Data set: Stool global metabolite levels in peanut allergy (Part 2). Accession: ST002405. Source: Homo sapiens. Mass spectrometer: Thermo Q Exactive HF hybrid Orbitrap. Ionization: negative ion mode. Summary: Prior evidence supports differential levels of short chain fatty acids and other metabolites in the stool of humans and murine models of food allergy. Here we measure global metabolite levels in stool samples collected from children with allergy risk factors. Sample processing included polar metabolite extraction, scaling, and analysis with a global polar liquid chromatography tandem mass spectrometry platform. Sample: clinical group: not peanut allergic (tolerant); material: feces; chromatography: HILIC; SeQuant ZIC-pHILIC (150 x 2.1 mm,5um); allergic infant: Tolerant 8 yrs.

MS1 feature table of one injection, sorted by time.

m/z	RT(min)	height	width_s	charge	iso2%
111.0075	5.87	4.5e4	15	-	-
188.0924	5.89	2.7e5	31	1	-
217.1190	5.89	2.6e5	50	-	-
130.0866	5.89	2.3e5	24	-	-
231.0507	5.89	2.2e5	18	1	-
201.0876	5.89	1.0e5	33	-	-
259.0822	5.89	9.2e4	28	-	-
182.0452	5.89	9.1e4	33	-	-
144.0447	5.89	9.1e4	27	-	-
159.0656	5.89	7.3e4	26	-	-
110.7417	5.89	6.8e4	9	-	-
117.0185	5.89	6.2e4	14	-	-
111.2973	5.89	6.0e4	9	-	-
316.0938	5.89	4.9e4	9	-	-
98.0237	5.89	4.6e4	13	-	-
347.1135	5.91	3.0e5	28	1	-
265.0719	5.91	1.5e5	20	1	-
113.0598	5.91	1.2e5	25	-	-
160.0611	5.91	1.2e5	12	-	-
112.0396	5.91	1.0e5	18	-	-
200.0925	5.91	7.6e4	32	-	-
130.0501	5.91	7.4e4	5	-	-
254.0781	5.91	5.2e4	23	-	-
204.0871	5.91	4.6e4	26	-	-
85.0286	5.91	4.6e4	12	-	-
114.0551	5.94	1.8e5	15	-	-
132.0659	5.94	1.2e5	18	-	-
173.0530	5.94	7.6e4	9	-	-
172.0397	5.94	5.6e4	28	-	-
171.1387	5.94	5.5e4	11	-	-
163.0396	5.96	2.3e5	19	1	-
110.9987	5.96	1.8e5	9	-	-
172.0611	5.96	9.9e4	33	-	-
136.0192	5.96	9.4e4	12	-	-
159.0660	5.96	7.0e4	22	-	-
95.9791	5.98	5.2e4	26	-	-
151.9840	6.01	3.1e5	20	-	-
134.0464	6.01	6.0e4	10	-	-
214.0175	6.01	5.7e4	21	-	-
133.0864	6.01	5.2e4	11	-	-
181.0170	6.01	4.4e4	16	-	-
142.0616	6.03	2.4e5	6	-	-
142.0502	6.03	1.0e5	10	-	-
144.0450	6.03	1.0e5	18	-	-
173.0523	6.03	6.2e4	12	2	-
96.9688	6.03	5.4e4	21	-	-
124.0398	6.03	4.4e4	10	-	-
130.0865	6.05	2.3e5	7	-	-
160.0610	6.05	1.3e5	14	-	-
114.9354	6.05	5.0e4	14	-	-
91.0391	6.05	4.6e4	17	-	-
104.0167	6.08	1.7e5	15	-	-
227.0492	6.08	4.4e4	20	-	-
73.0399	6.10	2.8e5	5	-	-
73.0393	6.12	2.2e5	7	-	-
131.0341	6.12	9.4e4	11	-	-
112.0396	6.12	7.8e4	8	-	-
122.0240	6.12	6.2e4	17	-	-
265.1443	6.12	4.8e4	31	-	-
233.0664	6.14	2.5e5	21	1	-
227.1285	6.14	1.7e5	30	-	-
303.1086	6.14	1.1e5	36	-	-
254.0668	6.14	8.1e4	39	-	-
136.0193	6.14	7.9e4	9	-	-
185.0216	6.14	6.6e4	10	-	-
115.0392	6.14	6.6e4	27	-	-
134.0464	6.14	6.3e4	14	-	-
243.0509	6.14	5.8e4	27	-	-
164.9911	6.14	5.2e4	15	-	-
477.1610	6.14	5.1e4	25	-	-
130.0866	6.17	1.5e5	14	-	-
179.0377	6.17	1.4e5	25	-	-
110.9750	6.17	1.1e5	14	-	-
121.0287	6.17	1.1e5	11	-	-
129.0550	6.17	9.4e4	20	-	-
189.0766	6.17	5.6e4	27	-	-
298.1407	6.17	4.8e4	34	-	-
124.0062	6.19	1.5e5	18	-	-
207.0495	6.19	1.4e5	22	-	-
129.0182	6.19	7.5e4	8	-	-
135.0444	6.19	5.5e4	16	-	-
175.0241	6.19	5.2e4	20	-	-
267.0732	6.19	4.7e4	21	-	-
103.9981	6.19	4.4e4	8	-	-
230.0884	6.22	2.0e5	22	2	-
110.9746	6.22	8.9e4	12	-	-
185.0228	6.22	6.7e4	13	-	-
185.1135	6.22	6.2e4	16	-	-
255.0983	6.22	6.1e4	12	-	-
219.0506	6.22	5.9e4	26	-	-
74.0338	6.22	5.6e4	15	-	-
112.0225	6.22	4.9e4	12	-	-
177.0222	6.24	1.7e5	21	-	-
162.0483	6.24	1.4e5	18	-	-
115.0756	6.24	1.2e5	14	-	-
203.0749	6.24	1.2e5	26	-	-
121.0400	6.24	1.2e5	19	-	-
349.0776	6.24	1.2e5	21	-	-
127.0393	6.24	7.2e4	15	-	-
131.0341	6.24	6.5e4	9	-	-
